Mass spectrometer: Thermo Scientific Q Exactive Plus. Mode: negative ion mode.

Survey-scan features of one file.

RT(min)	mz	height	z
10.79	423.2759	8.5e5	1
10.79	499.3289	2.0e5	1
10.79	483.3338	1.8e5	1
10.79	486.2718	1.3e5	1
10.79	153.1289	1.3e5	1
10.79	508.2925	8.9e4	1
10.81	505.3298	1.0e5	1
10.81	367.1593	9.7e4	1
10.82	467.2659	9.6e4	1
10.82	415.1443	1.2e5	1
10.83	437.0194	4.4e5	1
10.84	89.0246	1.1e6	-
10.84	146.9663	7.0e5	-
10.84	309.1352	2.9e5	1
10.84	116.9289	2.7e5	-
10.85	467.2120	2.3e5	1
10.85	168.9872	8.6e4	-
10.86	353.0287	1.5e5	1
10.86	348.0369	8.6e4	1
10.87	499.3288	3.6e5	1
10.87	379.2134	1.4e5	1
10.87	129.9761	1.2e5	-
10.87	519.3455	1.2e5	1
10.88	329.0675	2.5e5	1
10.89	248.0981	5.4e5	1
10.89	311.0939	1.1e5	1
10.90	521.3244	3.9e5	1
10.90	293.1402	3.6e5	1
10.90	300.0521	1.5e5	1
10.90	115.0402	9.3e4	-
10.91	527.2696	9.1e4	1
10.92	415.2169	5.0e5	1
10.92	178.9785	1.0e5	-
10.92	89.0247	1.0e6	-
10.92	951.5196	1.3e5	1
10.93	453.2868	3.7e5	1
10.94	423.2762	4.0e5	1
10.94	511.2863	2.9e5	1
10.94	315.1359	1.1e5	1
10.94	657.3504	9.2e4	1
